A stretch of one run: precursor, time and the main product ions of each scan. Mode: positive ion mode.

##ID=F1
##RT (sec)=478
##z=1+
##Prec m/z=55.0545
55.0545 = 1.000
53.0389 = 0.348
53.0025 = 0.170
51.0233 = 0.020
//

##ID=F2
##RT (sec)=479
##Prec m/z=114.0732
72.9371 = 1.000
90.9476 = 0.624
91.0573 = 0.235
108.9582 = 0.163
73.0467 = 0.060
72.0808 = 0.031
//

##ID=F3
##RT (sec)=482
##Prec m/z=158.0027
125.0024 = 1.000
106.9919 = 0.343
97.0075 = 0.304
111.9683 = 0.141
130.0653 = 0.103
129.9788 = 0.080
134.9720 = 0.063
70.9416 = 0.060
112.1114 = 0.060
112.0758 = 0.046
//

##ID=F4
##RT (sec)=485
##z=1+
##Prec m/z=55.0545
55.0545 = 1.000
53.0389 = 0.418
53.0025 = 0.155
51.0233 = 0.012
//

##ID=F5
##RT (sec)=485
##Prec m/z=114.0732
72.9371 = 1.000
90.9476 = 0.617
91.0573 = 0.279
108.9582 = 0.155
73.0468 = 0.062
72.0807 = 0.040
//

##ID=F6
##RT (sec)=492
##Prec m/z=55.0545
55.0545 = 1.000
53.0389 = 0.375
53.0026 = 0.183
51.0234 = 0.016
//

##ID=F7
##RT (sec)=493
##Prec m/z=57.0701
53.0025 = 1.000
//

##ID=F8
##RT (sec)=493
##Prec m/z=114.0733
72.9371 = 1.000
90.9476 = 0.603
91.0573 = 0.350
108.9582 = 0.153
73.0468 = 0.081
72.0808 = 0.043
//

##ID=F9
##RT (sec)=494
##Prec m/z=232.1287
185.1201 = 1.000
232.1290 = 0.389
168.0936 = 0.141
139.0954 = 0.069
215.1031 = 0.047
186.0745 = 0.034
167.1093 = 0.033
140.0710 = 0.031
174.1277 = 0.025
//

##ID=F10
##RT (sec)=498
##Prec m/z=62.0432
62.0432 = 1.000
59.5213 = 0.071
//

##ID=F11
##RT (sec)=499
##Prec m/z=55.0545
55.0545 = 1.000
53.0389 = 0.357
53.0025 = 0.185
51.0233 = 0.021
//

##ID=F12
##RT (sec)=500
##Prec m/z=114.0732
72.9371 = 1.000
90.9476 = 0.658
91.0573 = 0.395
108.9582 = 0.183
73.0468 = 0.101
72.0808 = 0.051
86.0712 = 0.022
//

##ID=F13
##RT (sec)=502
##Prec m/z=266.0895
219.0809 = 1.000
266.0896 = 0.330
248.0789 = 0.256
202.0544 = 0.242
173.0565 = 0.127
201.0710 = 0.125
249.0629 = 0.050
241.0916 = 0.036
219.1024 = 0.032
243.1079 = 0.027
//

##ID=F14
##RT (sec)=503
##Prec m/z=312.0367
265.0287 = 1.000
248.0018 = 0.377
294.0270 = 0.375
312.0367 = 0.241
247.0182 = 0.213
219.0033 = 0.204
295.0109 = 0.089
188.8052 = 0.049
83.1083 = 0.045
//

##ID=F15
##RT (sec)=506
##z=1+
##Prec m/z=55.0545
55.0545 = 1.000
53.0389 = 0.369
53.0025 = 0.193
51.0232 = 0.014
//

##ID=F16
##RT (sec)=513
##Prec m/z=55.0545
55.0545 = 1.000
53.0389 = 0.419
53.0026 = 0.199
51.0233 = 0.020
50.3764 = 0.012
//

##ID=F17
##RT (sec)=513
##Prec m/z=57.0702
53.0025 = 1.000
53.9977 = 0.204
//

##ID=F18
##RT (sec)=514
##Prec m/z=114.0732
72.9372 = 1.000
90.9477 = 0.618
91.0573 = 0.460
108.9583 = 0.177
73.0468 = 0.111
72.0808 = 0.079
68.0495 = 0.027
//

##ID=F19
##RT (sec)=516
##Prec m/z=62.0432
62.0433 = 1.000
59.5214 = 0.130
59.0821 = 0.031
//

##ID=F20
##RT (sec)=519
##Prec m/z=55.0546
55.0546 = 1.000
53.0389 = 0.362
53.0026 = 0.172
51.0232 = 0.019
//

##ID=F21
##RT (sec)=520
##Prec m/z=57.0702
53.0026 = 1.000
//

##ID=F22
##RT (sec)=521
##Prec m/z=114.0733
72.9371 = 1.000
90.9476 = 0.630
91.0573 = 0.451
108.9582 = 0.173
73.0467 = 0.105
72.0807 = 0.070
79.0541 = 0.024
68.0495 = 0.022
96.0808 = 0.021
//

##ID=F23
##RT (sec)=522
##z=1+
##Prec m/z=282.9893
282.9896 = 1.000
236.9842 = 0.506
156.0679 = 0.103
184.0634 = 0.027
202.0726 = 0.025
209.9731 = 0.014
//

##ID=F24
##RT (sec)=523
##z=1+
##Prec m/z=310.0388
263.0304 = 1.000
292.0287 = 0.342
246.0040 = 0.326
310.0398 = 0.245
245.0202 = 0.157
217.0054 = 0.155
293.0125 = 0.047
275.0021 = 0.045
166.1015 = 0.041
263.0591 = 0.039
//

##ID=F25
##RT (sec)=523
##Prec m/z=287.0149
244.0091 = 1.000
287.0143 = 0.118
254.9877 = 0.089
218.9278 = 0.066
//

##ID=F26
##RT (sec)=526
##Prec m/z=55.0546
55.0545 = 1.000
53.0389 = 0.415
53.0025 = 0.190
51.0232 = 0.021
//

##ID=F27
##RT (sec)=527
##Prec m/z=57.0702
53.0026 = 1.000
//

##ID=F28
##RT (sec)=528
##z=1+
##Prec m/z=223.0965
223.0975 = 1.000
86.0967 = 0.128
199.9972 = 0.092
109.1005 = 0.062
80.0925 = 0.061
87.0105 = 0.060
//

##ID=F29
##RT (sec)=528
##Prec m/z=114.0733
72.9371 = 1.000
90.9476 = 0.641
91.0573 = 0.482
108.9582 = 0.155
73.0468 = 0.121
72.0807 = 0.062
68.0496 = 0.029
//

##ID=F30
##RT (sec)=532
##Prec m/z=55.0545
55.0545 = 1.000
53.0389 = 0.389
53.0025 = 0.189
//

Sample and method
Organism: Homo sapiens
Material: serum
Method: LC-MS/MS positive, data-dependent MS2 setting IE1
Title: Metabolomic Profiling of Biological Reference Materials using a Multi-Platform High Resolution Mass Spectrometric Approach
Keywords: Metabolomics, Biofluid
Repository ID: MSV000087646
